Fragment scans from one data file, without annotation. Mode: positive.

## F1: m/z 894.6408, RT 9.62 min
98.9331 26
114.8723 31
328.3237 28
468.2420 30
509.9539 34
617.5808 100

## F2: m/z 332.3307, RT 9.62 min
52.0201 3
53.0638 3
56.9871 4
91.0540 5
149.0595 19
294.1231 4
332.3298 100

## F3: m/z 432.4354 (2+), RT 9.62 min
62.9633 4
66.7164 4
91.2923 7
92.8473 5
148.2274 5
268.2989 12
270.7108 5
310.2721 13
341.3497 11
432.4345 100
482.1394 6
730.4895 6

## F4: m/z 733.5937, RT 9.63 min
184.0729 100
185.0766 15
408.4519 5
466.2869 4
535.2517 5
541.9385 4
546.7051 4
592.5361 41
610.7112 5
626.9046 6

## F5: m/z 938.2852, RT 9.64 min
191.7891 17
220.2787 18
299.0597 21
355.0691 100
429.0866 24
639.0904 18
709.9270 21
742.5679 26
910.8622 22
921.4308 23

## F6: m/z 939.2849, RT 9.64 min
82.9594 30
128.9408 32
150.8342 34
217.8966 33
237.0803 45
355.0697 100
356.0701 62
507.7236 36
651.7963 37
669.5542 39
862.6746 40

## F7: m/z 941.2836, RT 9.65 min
184.0752 93
617.6373 100
809.6706 98
938.3746 85

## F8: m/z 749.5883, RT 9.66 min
86.0961 2
184.0728 100
185.0764 39
186.0773 25
187.0803 3
313.2725 43
314.2383 1
314.2760 36
551.5019 5
552.5053 31
552.5925 1

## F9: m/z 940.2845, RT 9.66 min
120.8475 56
167.0541 50
352.3178 66
437.3275 78
644.4058 70
715.4988 70
808.6552 100
922.3711 75

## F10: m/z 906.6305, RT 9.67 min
68.8869 70
124.1555 72
190.2405 96
295.8879 79
340.1985 77
516.6504 80
770.0662 97
869.3246 100
892.8629 84

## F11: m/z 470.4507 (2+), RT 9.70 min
74.3122 16
91.2937 26
101.6214 20
112.9552 21
113.0215 19
166.0274 22
172.6013 21
268.2990 31
311.4156 25
327.3022 31
341.3519 100
342.3553 26
470.4482 55
699.6837 28

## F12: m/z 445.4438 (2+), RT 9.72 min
71.5632 8
72.2054 8
73.9477 7
77.9539 9
103.1216 9
125.4562 10
165.3615 10
268.2976 14
273.8978 10
296.8112 13
314.3295 14
336.2878 14
341.3531 25
445.4419 100
450.0872 11
532.1868 11
598.9309 10

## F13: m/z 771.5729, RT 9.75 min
70.0615 2
86.0961 2
184.0728 100
185.0761 13
386.9984 1
629.5498 1
630.4480 1
630.5519 27

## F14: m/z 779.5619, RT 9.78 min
184.0732 18
246.0421 8
276.1717 9
638.5518 23
779.5618 100

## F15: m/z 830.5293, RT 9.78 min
84.9630 10
184.0732 20
200.9463 12
477.2277 14
537.4976 12
591.5350 100
617.3839 14
633.7297 13
639.4531 13
645.5779 47
654.8688 11
749.5000 14

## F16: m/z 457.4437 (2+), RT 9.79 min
69.0699 7
81.0696 6
82.8672 5
95.0848 9
159.3526 6
167.8698 7
206.4217 6
241.6116 6
248.2337 7
268.2992 31
279.2547 7
305.8163 7
314.2929 20
314.3276 16
314.7952 11
341.3517 100
342.3535 10
360.2863 17
448.4363 8
448.9403 7
457.4428 100
573.5311 22

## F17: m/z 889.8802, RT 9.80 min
138.9937 41
178.1242 37
184.0729 81
341.3507 100
538.0338 41
603.5801 86
692.9813 44

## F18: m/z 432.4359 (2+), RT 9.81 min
65.6120 3
75.6239 4
111.6424 4
120.3659 4
128.6303 4
132.5467 4
135.3082 4
154.2090 4
162.2479 4
204.0644 5
268.2994 5
310.2738 13
341.3519 9
423.4278 8
432.4346 100
660.4002 4

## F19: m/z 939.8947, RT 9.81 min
98.0106 67
99.9408 68
341.3509 78
355.9780 62
387.3973 65
653.5931 100
653.9001 81

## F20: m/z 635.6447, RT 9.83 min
85.8938 6
132.0079 7
314.2270 6
378.1792 6
452.8134 7
537.2773 7
635.6439 100

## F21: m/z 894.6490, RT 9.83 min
69.9769 27
70.0520 30
79.9182 26
617.5815 100
634.5835 37
647.3175 32
664.8159 32
737.5015 37
862.9187 34

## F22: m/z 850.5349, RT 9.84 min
94.0242 16
203.1778 17
276.1819 20
323.6917 18
361.2729 100
392.2912 36
626.1450 22
743.9872 19

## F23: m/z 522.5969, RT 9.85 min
57.9660 5
86.1364 6
91.2929 7
106.3116 7
117.6131 7
160.5113 6
254.9978 6
522.5950 100

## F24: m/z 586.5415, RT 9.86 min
57.3260 51
57.8716 58
61.7056 51
91.2947 100
129.5153 56
133.3251 62
185.2510 56
350.0044 56
385.8126 70
395.6388 65

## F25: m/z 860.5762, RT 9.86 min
124.8430 4
156.8604 4
184.0729 100
244.9587 5
370.9045 4
762.5993 24

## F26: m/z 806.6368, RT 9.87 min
73.0241 5
115.0008 6
184.0729 100
325.1630 6
394.0998 6
403.3169 7
425.0555 5
452.9537 6
561.8629 5
762.5945 23

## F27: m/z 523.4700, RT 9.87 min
102.0212 40
125.9410 38
225.7377 38
306.1647 41
523.4708 100

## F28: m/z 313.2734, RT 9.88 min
51.5352 16
51.6030 15
58.8582 21
59.2346 16
77.9738 19
91.2951 42
166.7034 24
232.8924 21
308.4439 26
313.2724 100

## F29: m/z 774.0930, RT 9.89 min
86.0962 3
104.1072 2
146.9815 3
164.0086 1
176.0510 1
184.0729 100
185.0762 13
186.0777 3
232.1889 1
243.1507 1
261.8210 1
313.2716 1
342.7473 1
453.8128 1
577.5134 1
646.8505 1
726.6846 1
732.1657 1
741.2543 2

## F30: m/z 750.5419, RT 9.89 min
66.0780 36
74.0692 35
164.0079 100
172.0345 49
184.0721 44
326.9744 43
529.9227 49
750.5333 74

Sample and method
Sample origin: Homo sapiens
Instrument: Thermo Q Exactive Orbitrap
Genotype: THEM6 overexpression
Extract: butanol-methanol 1:1
Material: prostate cancer cells
Strain: CWR22res
Run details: condition: CWR22res_T6_OE; chromatography: Reversed phase; Acquity CSH C18 (100 x 2.1mm, 1.7um)
Project: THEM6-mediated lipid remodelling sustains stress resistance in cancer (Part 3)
